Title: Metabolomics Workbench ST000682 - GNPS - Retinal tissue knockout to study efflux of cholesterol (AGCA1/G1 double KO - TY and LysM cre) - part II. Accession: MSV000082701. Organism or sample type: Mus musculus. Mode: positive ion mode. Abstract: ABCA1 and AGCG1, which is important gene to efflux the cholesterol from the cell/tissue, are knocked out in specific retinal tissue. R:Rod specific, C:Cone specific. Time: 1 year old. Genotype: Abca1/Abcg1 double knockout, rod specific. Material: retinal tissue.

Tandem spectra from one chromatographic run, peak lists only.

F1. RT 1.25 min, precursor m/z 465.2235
133.064/17
149.021/9
191.104/7
231.100/7
249.112/11
249.165/13
261.165/11
279.171/15
279.230/7
297.244/11
301.141/32
311.217/6
313.145/7
313.235/11
314.221/20
314.271/10
325.227/8
383.227/10
383.331/100
405.170/22
448.175/7
465.222/97

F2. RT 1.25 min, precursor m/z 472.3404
119.086/75
133.065/10
187.102/6
249.108/7
249.165/6
263.128/6
279.171/7
297.247/7
301.145/23
313.147/8
313.237/8
314.215/10
314.261/6
383.205/8
383.274/9
383.333/66
397.201/5
405.168/40
455.242/55
465.225/100
465.299/8
472.346/61

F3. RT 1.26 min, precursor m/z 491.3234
59.063/2
184.072/21
249.113/3
263.129/2
279.235/3
301.136/5
314.220/3
383.319/5
383.334/10
405.167/10
431.177/4
455.243/24
465.226/25
465.366/2
472.165/3
472.199/3
472.280/9
472.343/24
486.111/3
486.278/4
486.351/5
491.322/100

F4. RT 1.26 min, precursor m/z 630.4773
184.074/35
491.323/12
550.330/6
568.337/100
630.473/17

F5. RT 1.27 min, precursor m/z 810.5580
184.073/14
455.241/3
459.275/4
491.320/11
550.322/6
568.337/100
630.475/29
793.528/4
810.553/74

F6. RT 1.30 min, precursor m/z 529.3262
59.063/37
135.078/3
281.140/5
375.107/5
375.116/3
388.288/10
391.292/3
415.209/38
431.177/46
431.214/5
441.242/8
441.348/3
471.276/35
481.194/48
481.309/3
488.297/16
513.168/4
513.294/26
513.318/9
513.357/4
513.423/4
529.328/100

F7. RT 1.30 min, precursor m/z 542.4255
88.113/6
89.060/3
133.085/16
177.111/8
281.138/4
309.204/3
371.225/23
388.288/8
415.214/21
431.180/26
471.271/18
471.319/3
481.195/25
488.303/12
513.224/3
513.294/18
513.320/3
525.368/5
525.400/11
529.325/64
529.380/4
542.423/100

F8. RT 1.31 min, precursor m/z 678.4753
133.088/4
177.113/4
184.072/60
291.238/4
371.228/5
413.268/34
431.173/7
451.155/6
471.283/5
481.191/7
529.326/17
542.333/8
542.428/25
554.284/24
554.366/4
610.346/100
661.451/11
678.472/78

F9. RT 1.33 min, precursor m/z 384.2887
59.052/8
59.062/5
88.114/20
117.090/5
133.064/5
142.080/4
149.062/16
150.026/3
212.243/3
240.268/12
271.140/4
271.158/7
271.225/3
297.239/6
302.147/8
332.228/4
332.332/100
349.268/7
367.272/20
384.284/3
384.294/6

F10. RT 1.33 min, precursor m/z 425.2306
133.064/58
141.092/5
149.060/12
175.125/6
233.175/5
240.269/10
271.138/6
271.160/6
271.250/5
275.166/5
291.162/15
297.238/8
302.150/9
315.254/12
332.150/10
332.333/100
367.265/13
367.287/8
384.272/8
384.298/6
384.333/33
425.234/6

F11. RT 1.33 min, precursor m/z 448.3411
133.064/11
223.050/11
240.266/6
271.216/4
279.116/7
291.158/5
302.140/3
319.053/6
332.330/32
335.181/4
367.268/10
375.110/17
384.289/4
384.320/7
384.339/7
425.149/5
425.271/4
425.340/8
431.174/100
448.341/98

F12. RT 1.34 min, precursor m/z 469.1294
133.065/45
223.052/10
231.097/12
233.111/7
249.112/78
279.113/5
291.153/10
309.172/11
319.044/7
332.330/22
375.108/11
387.186/5
415.216/6
425.226/11
425.247/10
425.341/9
431.174/99
448.182/6
448.344/100
460.275/11
460.373/5
469.131/31

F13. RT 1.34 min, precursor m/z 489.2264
59.063/86
119.084/33
120.089/18
133.065/10
135.081/12
223.051/10
249.113/56
281.142/12
291.154/9
309.174/9
332.337/13
375.110/15
416.214/23
425.227/16
425.296/9
431.174/100
448.342/88
460.268/14
469.144/58
469.284/10
472.280/18
489.229/59

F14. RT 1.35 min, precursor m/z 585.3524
59.063/12
249.112/14
330.288/8
332.332/9
375.120/7
387.191/8
389.269/52
431.172/30
448.343/29
460.315/11
469.128/17
469.151/7
489.231/35
489.314/7
490.220/7
490.244/9
507.221/12
507.324/21
507.343/16
530.234/18
530.312/100
585.351/58

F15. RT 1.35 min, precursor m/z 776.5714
133.086/6
177.111/5
547.331/18
585.361/3
591.359/9
617.424/4
634.450/18
732.549/100
776.574/90

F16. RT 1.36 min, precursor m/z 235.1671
57.074/29
133.098/6
135.101/3
179.106/23
179.113/21
220.128/16
235.170/100

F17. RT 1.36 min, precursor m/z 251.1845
59.052/18
119.083/5
121.029/14
124.055/3
125.057/6
133.061/5
135.075/3
149.023/25
149.039/4
149.058/4
149.090/7
177.061/4
179.106/31
179.128/6
193.926/6
220.117/4
220.135/6
235.133/7
235.148/4
235.168/100

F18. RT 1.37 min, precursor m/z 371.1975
57.073/2
59.062/10
71.050/2
83.049/1
119.087/2
147.115/5
149.032/2
159.020/25
163.148/1
187.107/2
211.046/1
215.082/12
220.122/2
235.151/1
235.170/7
269.134/1
269.186/2
269.203/2
269.246/5
337.089/2
337.212/11
371.197/100

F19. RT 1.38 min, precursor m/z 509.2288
184.073/95
341.266/4
371.197/27
400.339/90
496.337/100
509.227/12

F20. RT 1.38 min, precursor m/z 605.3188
59.063/21
119.084/5
133.064/11
184.074/20
279.123/13
371.196/13
400.343/39
413.199/16
427.174/3
478.327/3
496.338/49
496.404/3
509.178/5
509.224/12
509.256/4
509.319/4
547.267/67
564.187/5
564.298/35
564.359/6
564.398/3
605.318/100

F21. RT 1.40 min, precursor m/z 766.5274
503.308/15
547.270/4
605.324/7
688.519/100
705.475/6
722.509/55
766.532/19

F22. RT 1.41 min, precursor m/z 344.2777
98.985/10
119.086/10
135.114/7
152.063/11
153.069/10
174.989/15
177.090/10
251.004/9
273.250/9
277.210/7
285.169/29
291.268/10
295.226/10
303.185/45
309.276/19
327.008/21
327.078/100
327.172/15
327.201/10
327.247/30
327.285/45
344.279/9

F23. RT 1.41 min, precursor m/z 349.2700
153.074/9
177.092/8
233.036/23
277.214/12
285.174/44
291.223/8
291.262/9
295.222/10
303.186/53
308.185/12
309.236/18
309.275/19
313.230/15
313.247/8
326.191/13
327.076/100
327.124/8
327.172/13
327.243/17
327.284/26
344.311/9
349.268/48

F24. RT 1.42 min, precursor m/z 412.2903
59.062/20
133.087/31
239.147/98
285.173/46
291.220/20
303.183/48
303.200/15
327.077/63
327.196/20
327.248/24
327.291/29
349.190/16
349.238/23
349.262/15
349.281/42
350.162/19
393.320/100
395.260/14
410.237/22
410.301/30
410.347/79
412.290/23

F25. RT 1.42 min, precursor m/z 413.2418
59.062/100
119.082/15
133.067/25
239.142/50
285.174/40
303.188/66
304.188/30
305.216/25
310.234/17
313.232/17
327.010/26
327.079/82
327.224/17
327.252/15
349.174/20
349.275/62
393.325/82
395.259/38
395.325/16
410.268/47
410.293/32
410.349/56

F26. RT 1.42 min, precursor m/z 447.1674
215.141/6
223.052/9
239.148/16
265.045/7
285.171/21
303.184/30
327.070/9
327.091/8
327.288/13
345.216/7
349.261/7
349.279/9
391.113/7
393.312/17
395.262/16
410.262/8
410.349/17
412.297/16
413.162/7
413.267/50
413.321/14
447.169/100

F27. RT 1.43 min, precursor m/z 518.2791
88.113/8
146.981/9
159.064/25
189.163/7
291.234/12
313.269/8
359.206/26
361.271/7
381.299/23
441.330/7
447.166/29
459.245/18
471.264/8
481.383/9
485.285/10
485.304/7
485.349/52
498.344/26
498.401/34
502.250/11
502.302/28
502.373/100

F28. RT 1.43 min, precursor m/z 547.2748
59.063/11
119.084/12
159.064/15
184.071/13
291.235/8
313.270/10
359.206/10
381.297/23
447.169/20
459.250/31
481.374/9
485.274/7
485.294/8
485.345/37
498.351/10
498.391/20
502.254/7
502.305/14
502.371/59
518.319/100
530.373/21
547.280/30

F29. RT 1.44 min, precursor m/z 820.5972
133.085/6
177.111/5
459.280/25
590.424/6
644.494/100
820.596/50

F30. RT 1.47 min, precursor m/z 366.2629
88.113/44
195.121/4
301.142/23
309.207/7
317.113/14
341.099/5
349.298/5
358.368/100
366.265/5

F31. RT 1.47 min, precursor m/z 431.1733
195.124/6
301.140/28
309.208/4
313.212/3
317.114/13
319.052/4
341.091/4
341.271/4
349.292/11
358.367/100
366.138/4
366.257/7
366.321/6
375.114/5
431.171/39

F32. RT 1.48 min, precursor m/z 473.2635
59.063/63
195.125/3
223.051/3
223.060/3
271.208/4
273.180/4
279.119/2
301.143/19
313.141/2
317.119/10
319.051/2
341.093/4
347.230/3
349.291/8
358.370/66
366.258/5
366.281/2
366.315/4
375.110/4
431.176/43
431.275/6
473.263/100

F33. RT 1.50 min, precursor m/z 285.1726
59.061/12
119.083/28
123.039/17
133.065/84
137.063/24
142.088/20
159.115/37
177.981/46
178.047/14
186.104/19
189.129/100
201.119/29
201.132/46
201.153/19
201.167/46
211.138/15
228.187/16
229.148/42
229.176/42
246.122/22
246.241/24
285.171/61

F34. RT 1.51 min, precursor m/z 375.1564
133.064/5
142.078/9
157.100/15
163.074/3
173.056/15
189.127/5
225.090/6
273.184/6
279.233/6
285.169/4
289.153/3
297.241/10
303.188/7
311.254/3
314.342/100
361.175/47
361.272/4
375.159/15

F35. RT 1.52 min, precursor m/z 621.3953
184.073/61
314.339/6
361.180/4
489.308/4
504.343/4
522.355/90
621.398/100

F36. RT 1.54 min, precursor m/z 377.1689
59.063/10
115.058/6
128.058/4
129.069/7
133.072/8
141.071/100
142.077/84
144.094/4
157.099/68
159.119/26
169.074/3
274.971/8
292.984/9
309.186/10
360.277/5
377.171/47

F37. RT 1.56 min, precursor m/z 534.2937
133.085/6
177.113/6
327.201/53
478.331/3
495.387/9
496.342/21
512.416/100
534.289/21

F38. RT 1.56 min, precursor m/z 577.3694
133.064/2
279.121/3
327.199/15
413.192/2
475.224/4
495.391/5
496.337/10
512.415/46
534.297/16
534.346/13
534.411/5
547.268/21
564.298/9
564.351/2
577.367/100

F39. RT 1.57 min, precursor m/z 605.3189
59.062/5
301.140/39
327.200/4
496.341/6
512.417/25
534.296/7
534.339/7
547.268/11
577.372/100
579.267/6
579.308/4
579.371/28
605.319/32

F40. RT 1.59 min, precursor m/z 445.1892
59.061/5
133.065/7
147.116/5
189.127/52
199.169/8
223.054/8
279.116/4
279.237/4
287.225/5
297.122/4
304.247/3
321.277/7
329.013/3
339.212/5
346.273/100
389.130/11
445.189/38

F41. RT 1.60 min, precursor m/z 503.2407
59.063/4
133.085/7
177.110/7
283.175/74
451.361/22
468.388/100
503.244/9

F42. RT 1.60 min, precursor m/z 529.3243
59.063/11
283.175/21
451.363/10
468.390/50
503.241/11
503.319/4
517.369/100
529.328/13

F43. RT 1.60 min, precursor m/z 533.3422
283.177/10
451.364/5
468.389/28
503.236/4
503.267/2
503.387/2
517.308/2
517.371/57
529.328/13
533.345/100

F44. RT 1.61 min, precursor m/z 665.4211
177.113/4
459.281/24
468.394/4
517.372/8
533.344/27
644.496/100
665.424/23

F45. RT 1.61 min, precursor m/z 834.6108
133.085/4
177.111/4
459.280/17
517.370/6
533.345/18
635.383/9
644.495/81
665.426/35
834.613/100

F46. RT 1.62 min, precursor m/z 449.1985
133.086/8
177.111/6
195.122/4
239.149/100
407.337/37
424.363/72
449.197/15

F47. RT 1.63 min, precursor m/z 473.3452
59.063/32
239.148/24
282.278/2
313.272/15
407.337/16
424.362/26
432.199/1
436.277/4
449.196/11
449.323/2
454.173/12
454.294/22
454.367/1
473.344/100

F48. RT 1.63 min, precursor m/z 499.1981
239.148/8
250.980/4
313.271/7
407.336/7
424.361/12
449.194/6
454.174/6
454.292/10
457.145/26
473.263/24
473.343/100
499.196/83

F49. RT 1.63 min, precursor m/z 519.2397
59.063/4
239.149/4
250.984/6
313.268/4
407.338/6
424.360/8
449.199/6
454.295/9
457.150/39
460.249/11
473.264/32
473.343/76
499.197/100
499.346/8
519.234/5

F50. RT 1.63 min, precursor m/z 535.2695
59.063/44
382.307/4
407.338/3
424.363/5
454.290/5
457.149/20
459.244/3
460.251/16
473.266/15
473.340/47
499.192/73
499.334/5
519.247/8
519.326/43
519.379/9
535.269/100

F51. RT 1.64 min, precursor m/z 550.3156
119.086/29
133.065/6
237.162/9
279.122/3
309.131/4
424.359/5
457.147/13
460.252/9
473.264/8
473.341/29
499.196/37
519.240/5
519.319/30
533.284/31
535.267/100
535.344/26
535.418/8

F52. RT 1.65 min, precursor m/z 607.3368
133.085/4
177.113/4
371.225/6
415.253/29
556.440/18
561.394/17
583.436/6
600.468/100

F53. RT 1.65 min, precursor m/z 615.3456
59.063/6
371.228/6
415.253/24
556.440/22
561.391/12
561.421/4
583.431/5
600.467/100
607.330/5
615.345/26

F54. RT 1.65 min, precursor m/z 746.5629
89.060/1
133.085/5
177.111/4
221.137/1
265.161/1
371.228/1
415.251/4
503.307/1
547.330/13
556.442/4
561.395/4
583.440/1
600.464/21
607.333/1
607.426/1
615.342/9
729.531/2
746.560/100

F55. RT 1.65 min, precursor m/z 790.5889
133.085/5
177.112/5
547.330/16
591.358/10
600.466/13
615.343/4
746.559/94
790.585/100

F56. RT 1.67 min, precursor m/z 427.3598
239.149/4
314.340/100
366.268/4
367.193/66
389.188/12
389.255/7
407.191/7
407.257/4
407.279/4
427.360/59

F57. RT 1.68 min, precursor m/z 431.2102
314.342/11
367.195/18
427.362/15
429.317/100
431.208/16

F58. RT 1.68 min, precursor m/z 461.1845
314.343/12
367.192/11
427.358/12
429.319/100
431.209/25
431.331/4
461.191/12

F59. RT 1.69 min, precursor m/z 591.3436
59.063/9
119.086/4
149.023/12
184.072/18
205.086/9
279.159/19
421.209/6
423.223/8
504.344/6
510.351/39
522.353/100
533.342/4
557.291/26
574.315/15
591.340/46

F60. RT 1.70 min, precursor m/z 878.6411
133.084/5
177.112/4
503.306/21
522.358/4
591.344/3
679.411/4
702.536/100
878.639/55
